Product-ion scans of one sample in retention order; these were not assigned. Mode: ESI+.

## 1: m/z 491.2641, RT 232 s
133.1014	37
137.0940	33
147.1166	26
149.0981	23
151.0749	22
159.1174	32
161.1328	27
165.0909	17
169.0996	20
171.1157	20
173.0989	18
173.1294	21
175.1102	23
177.0933	18
185.1330	19
189.1248	21
197.1304	23
199.1478	19
201.1261	17
211.1459	18
221.1316	19
227.1397	17
309.1927	20
333.1961	18
431.2491	27
473.2161	22
489.2797	22
491.2568	100

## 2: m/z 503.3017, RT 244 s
109.1021	49
131.0852	61
145.1014	100
151.1128	53
161.1340	85
163.1508	78
173.1328	67
185.1326	80
187.1113	51
187.1489	94
191.1070	73
191.1427	53
197.1306	51
201.1633	50
203.1038	67
203.1452	90
209.1309	49
215.1066	52
229.1185	50
239.1393	55
282.1655	53
325.1870	69
329.1399	62
467.3096	56
485.3350	60
501.2638	61
501.3081	68
503.2952	78

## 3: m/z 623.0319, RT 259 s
125.9912	4
269.9359	4
287.9476	4
289.9441	7
290.9266	3
291.9390	4
292.9239	3
329.9569	4
331.9532	13
333.9484	5
349.9654	3
351.9580	9
353.9532	5
373.9639	4
393.9707	23
395.9654	3
413.9761	15
415.9720	13
455.9868	21
457.9821	7
475.9935	24
477.9881	43
478.9862	4
540.0060	100
541.0085	11
558.0157	34
559.0169	3
623.0319	90

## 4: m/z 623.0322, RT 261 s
125.9909	4
287.9462	4
289.9424	8
290.9272	3
291.9369	4
311.9459	4
329.9566	4
331.9531	12
351.9611	8
353.9543	5
373.9624	4
393.9698	22
395.9664	4
411.9814	3
413.9767	15
415.9714	14
455.9857	22
457.9849	7
475.9928	25
477.9884	36
478.9870	5
494.0031	3
540.0049	100
541.0072	12
558.0166	35
559.0203	4
623.0311	91

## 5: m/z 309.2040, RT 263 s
107.0849	6
111.0800	7
119.0847	16
123.1172	6
128.0711	6
133.1012	14
135.1166	6
138.0580	5
143.0867	7
145.1042	6
147.0826	10
149.1024	6
155.0865	8
159.1143	7
169.0968	6
174.1425	7
177.0929	14
178.1188	7
181.1147	7
204.1476	7
217.0873	7
233.1288	9
233.1849	7
251.0640	9
257.1149	6
300.1223	6
307.1879	9
309.2017	100

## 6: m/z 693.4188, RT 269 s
97.0682	10
109.0280	10
135.1184	15
136.1179	10
145.1020	15
175.1472	9
177.0955	17
189.1638	33
191.1787	15
199.1499	12
213.1289	12
217.1617	10
235.1788	19
236.1774	13
263.1584	13
313.2195	13
333.1653	10
435.3272	25
436.3195	11
453.3371	45
454.3351	28
471.3426	78
485.2155	11
513.3738	10
531.3691	100
532.3726	29
691.3217	20
691.3671	19

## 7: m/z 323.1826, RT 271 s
97.0635	8
97.1036	6
102.0900	7
109.1008	12
111.0442	7
119.0896	7
131.0840	14
135.1220	9
146.0225	7
151.1163	6
163.0662	8
163.1118	6
173.1311	12
191.1004	6
193.0470	7
198.0824	7
200.0031	6
203.1792	7
232.1732	7
241.1922	6
263.0949	7
265.1151	7
279.0940	6
279.1544	8
307.0754	8
314.1989	8
315.1895	6
323.1808	100

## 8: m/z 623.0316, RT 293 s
125.9912	4
269.9378	4
287.9456	4
289.9442	7
290.9278	5
291.9394	4
309.9528	4
329.9591	5
331.9542	12
333.9491	4
349.9646	4
351.9593	9
353.9562	5
373.9654	4
393.9709	26
395.9660	4
413.9769	15
415.9717	16
455.9879	19
457.9847	6
475.9943	25
477.9892	40
478.9900	4
540.0056	100
541.0071	12
558.0167	34
559.0164	4
623.0319	88

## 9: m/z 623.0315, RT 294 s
269.9374	4
287.9468	5
289.9441	9
290.9277	4
291.9383	4
292.9221	3
311.9471	4
329.9572	4
331.9519	12
333.9476	4
351.9588	8
353.9555	4
373.9629	3
391.9752	3
393.9700	24
395.9658	3
413.9765	15
415.9714	14
455.9866	19
457.9837	6
475.9925	23
477.9883	39
478.9888	5
540.0060	100
541.0089	10
558.0175	33
559.0194	4
623.0317	89

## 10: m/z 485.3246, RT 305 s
95.0883	58
107.0863	63
119.0855	54
121.1015	52
133.1015	61
135.1171	47
145.0994	72
147.1173	47
155.0820	43
161.1333	58
171.1181	42
175.1507	100
187.1504	61
189.1615	78
197.1326	47
199.1463	48
201.1643	56
221.1488	53
223.1467	57
227.1055	43
233.1548	85
235.1718	43
269.1944	42
287.2037	51
441.3372	85
469.3269	86
483.2735	44
485.3215	55

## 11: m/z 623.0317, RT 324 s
125.9916	4
240.1748	8
269.9369	5
289.9446	7
290.9277	4
291.9402	4
331.9537	11
351.9589	8
353.9561	5
373.9624	4
393.9696	25
395.9661	4
413.9761	18
415.9728	15
442.2210	3
455.9859	20
457.9839	6
475.9941	21
477.9888	42
478.9881	5
502.2410	6
540.0064	100
541.0078	11
558.0172	34
559.0197	5
562.2605	13
563.2635	4
623.0320	94

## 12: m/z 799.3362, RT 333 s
119.0832	4
121.0993	4
135.1213	4
185.0922	4
237.1628	29
297.1825	23
298.1872	4
299.0662	5
300.2871	5
303.1571	4
318.2976	10
331.1872	8
335.2119	4
357.2001	9
358.2056	4
375.2245	4
439.2099	7
499.2260	8
559.2584	18
619.2698	12
679.2905	18
680.2914	11
739.3104	56
740.3155	18
741.3244	11
757.4763	3
797.3585	4
799.3358	100

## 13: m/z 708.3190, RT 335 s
105.0712	3
129.0733	3
131.0835	3
149.0594	5
169.0972	3
183.1138	8
184.1237	4
224.1484	5
237.1488	3
266.1896	46
267.1940	10
284.2042	4
326.2104	4
337.1047	44
338.1064	9
348.1929	3
395.1074	7
408.2142	8
409.0532	10
410.0563	5
468.2364	12
528.2595	14
588.2786	25
589.2838	9
648.2967	68
649.3043	17
650.3069	3
708.3210	100

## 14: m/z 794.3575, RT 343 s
119.0846	1
185.1301	2
200.1468	2
209.1328	3
228.1731	1
292.2048	20
293.2082	5
301.1753	3
352.2244	9
353.2342	2
412.2515	2
434.2205	2
435.2355	2
465.3011	2
494.2522	4
513.3242	6
514.3201	3
515.3259	2
554.2757	5
555.2852	2
614.2889	7
615.2974	2
674.3169	19
675.3158	6
734.3347	39
735.3401	16
736.3328	4
794.3548	100

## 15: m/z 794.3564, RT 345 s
119.0879	3
155.0868	4
162.1305	4
169.0966	3
173.1360	3
209.1320	6
211.1374	3
291.1885	3
292.2041	27
293.2089	8
337.2286	4
352.2288	11
353.2321	5
374.2102	3
423.3409	3
434.2332	3
435.2286	3
494.2520	5
554.2719	6
614.3002	9
615.2946	6
674.3160	16
675.3082	5
676.3484	3
734.3359	39
735.3355	19
736.3460	3
794.3547	100

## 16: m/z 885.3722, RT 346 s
149.0982	4
155.0800	7
157.0953	6
179.1094	6
196.1168	4
207.0416	4
235.1575	6
249.1825	6
277.1550	8
283.1491	4
321.1299	6
323.2033	7
324.2032	5
383.2231	10
443.2829	6
537.2807	5
554.3887	4
645.2752	6
705.3138	14
706.3416	4
762.0420	4
765.3289	19
766.3398	6
825.3537	43
826.3611	18
827.3531	8
883.5663	4
885.3702	100

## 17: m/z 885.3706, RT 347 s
145.1030	9
157.1031	14
169.1061	7
207.1134	9
249.1422	8
259.1299	6
277.1655	8
279.0669	7
323.0596	8
323.2071	16
324.2058	14
341.2707	7
378.2053	6
383.2198	7
384.2178	8
444.2290	8
494.2830	7
513.2886	7
525.2438	8
585.2863	9
645.2900	14
705.3232	17
765.3325	14
766.3239	15
825.3481	39
826.3586	24
883.5184	7
885.3735	100

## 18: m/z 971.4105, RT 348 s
127.0780	4
139.0838	4
167.0783	4
173.1333	6
195.1173	5
247.1454	4
261.1124	4
287.1592	4
289.1888	7
290.2011	5
302.1469	4
329.1712	4
332.3147	10
349.2097	6
409.2336	9
410.2479	5
469.2615	8
479.2721	6
513.3455	5
515.3524	4
529.2855	4
547.2870	4
731.3260	8
791.3560	5
851.3730	6
911.3870	59
912.3995	12
971.4069	100

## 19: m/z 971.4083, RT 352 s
95.0836	4
132.0936	4
135.0821	4
143.0748	4
155.0872	4
218.1572	4
231.1165	4
245.1514	4
249.1830	9
276.1659	4
295.1689	4
345.1714	4
349.2189	4
359.0729	4
436.1432	3
449.2913	3
469.2631	4
477.2760	4
499.3404	5
509.3157	4
529.2701	4
553.3532	7
672.3080	4
851.3585	7
852.3952	4
911.3946	20
912.3845	8
971.4065	100

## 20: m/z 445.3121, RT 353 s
107.0872	9
109.1051	7
121.1012	9
123.1193	8
131.0841	11
133.1013	8
147.1144	13
149.1313	16
169.0472	5
173.0956	6
173.1307	5
178.0426	6
185.1341	9
189.1249	10
189.1597	7
191.1745	5
195.0697	6
199.0718	6
201.1237	6
201.1620	7
207.1693	5
229.1905	5
253.1926	8
258.0311	6
261.1490	5
271.1749	5
319.1894	5
445.3131	100

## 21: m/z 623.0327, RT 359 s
269.9363	4
289.9450	7
290.9258	3
291.9391	4
329.9594	4
331.9554	11
333.9467	4
351.9586	8
353.9547	4
373.9618	4
393.9702	20
413.9765	15
415.9731	13
455.9872	18
457.9814	6
475.9930	21
477.9889	35
478.9843	4
540.0055	93
541.0096	11
558.0156	31
623.0306	100

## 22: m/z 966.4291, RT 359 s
107.0507	2
120.0854	6
153.0546	2
195.1218	2
207.1351	3
221.1415	3
264.1747	2
333.1685	2
344.2408	7
346.2371	2
348.2105	3
359.0183	2
404.2572	11
427.2149	2
464.2816	3
465.2820	2
466.2726	3
482.2857	2
606.3043	3
726.2997	3
786.3785	3
787.3723	3
846.3835	8
847.3914	5
906.4123	27
907.4135	14
908.4121	3
966.4350	100

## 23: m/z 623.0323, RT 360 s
125.9924	4
269.9352	4
287.9462	4
289.9442	6
290.9258	4
291.9392	4
329.9577	5
331.9544	13
333.9480	4
351.9604	11
352.9453	4
353.9550	6
373.9635	4
391.9758	4
393.9723	23
395.9671	4
413.9768	16
415.9727	14
455.9861	22
457.9837	8
475.9930	25
477.9889	41
478.9847	5
540.0056	100
541.0087	13
558.0171	36
559.0156	5
623.0317	95

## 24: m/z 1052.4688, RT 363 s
145.0082	2
151.1150	2
207.1076	3
258.1094	2
271.2550	2
279.1635	2
299.0676	2
346.3303	4
347.2053	2
347.3271	3
355.0733	3
370.2533	4
371.2588	3
388.2537	2
430.2716	3
490.2899	3
559.3524	2
583.3385	2
611.3313	2
692.3376	3
872.4009	5
873.4160	2
932.4393	3
933.4164	5
992.4473	15
993.4407	13
994.4493	5
1052.4636	100

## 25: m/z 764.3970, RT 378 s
149.1298	6
163.0725	6
167.0501	7
167.0976	5
169.0594	10
171.1137	7
200.1344	5
209.1169	9
231.0965	5
264.1307	7
275.1165	6
277.1003	6
341.1813	6
359.0599	6
362.2311	30
365.1391	21
366.1401	15
381.2382	6
419.1938	6
421.2338	14
422.1540	6
422.2478	100
423.2530	40
424.2643	8
435.2216	6
468.3082	6
506.0972	6
743.4664	6

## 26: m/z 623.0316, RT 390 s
125.9919	4
287.9468	4
289.9428	8
291.9399	3
311.9478	4
329.9584	3
331.9526	12
333.9482	3
349.9633	3
351.9600	10
352.9451	3
353.9558	5
373.9632	4
391.9740	3
393.9698	21
413.9758	15
415.9725	15
455.9876	21
457.9838	7
475.9931	22
477.9891	41
478.9851	5
540.0066	100
541.0079	12
558.0165	31
559.0197	5
623.0307	91

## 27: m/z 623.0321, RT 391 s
245.9357	4
269.9366	4
287.9491	6
289.9427	9
290.9281	4
291.9378	5
311.9448	4
329.9573	4
331.9539	13
333.9491	5
351.9615	10
353.9569	5
373.9642	4
393.9703	23
395.9644	4
413.9756	16
415.9715	17
455.9880	22
457.9807	9
475.9922	26
477.9897	43
478.9831	6
494.0056	4
540.0056	100
541.0079	14
558.0155	35
559.0194	5
623.0309	94

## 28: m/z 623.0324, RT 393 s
125.9928	4
269.9360	4
274.9315	4
287.9452	4
289.9430	7
290.9276	4
291.9392	4
309.9501	4
311.9478	4
329.9587	4
331.9537	12
351.9591	9
353.9545	5
373.9660	5
391.9718	4
393.9705	26
395.9678	5
413.9770	16
415.9711	16
455.9875	21
457.9837	7
475.9936	24
477.9888	42
478.9869	5
540.0059	100
541.0081	11
558.0160	33
623.0314	87

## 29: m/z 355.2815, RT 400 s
105.9699	8
109.0975	8
111.0653	15
120.0953	7
124.1197	5
145.1004	5
174.1004	5
187.1113	6
190.1117	6
201.1708	5
227.1046	5
293.3192	6
325.3444	6
331.3021	6
355.2799	100

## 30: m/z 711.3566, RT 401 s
143.0926	4
155.0685	10
171.1187	9
173.0949	5
173.1304	6
174.0959	3
181.0816	3
189.0915	7
189.1204	4
199.1136	8
207.1015	3
217.1226	100
218.1243	11
235.1332	23
259.1300	5
277.1447	8
295.1547	10
337.1676	6
355.1766	5
397.1906	3
415.1922	4
457.2077	9
479.1959	4
531.2952	4
539.2109	5
540.2107	3
651.3341	10
711.3543	33

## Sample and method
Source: Atta texana
Acquired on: maXis
Study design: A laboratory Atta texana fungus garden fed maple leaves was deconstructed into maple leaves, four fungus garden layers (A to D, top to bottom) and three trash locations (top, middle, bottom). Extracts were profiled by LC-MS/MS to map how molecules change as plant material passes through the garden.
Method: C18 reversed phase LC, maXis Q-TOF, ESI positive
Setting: fungus garden layer C
Material: fungus garden
Extract: dichloromethane-methanol (2:1)
Project: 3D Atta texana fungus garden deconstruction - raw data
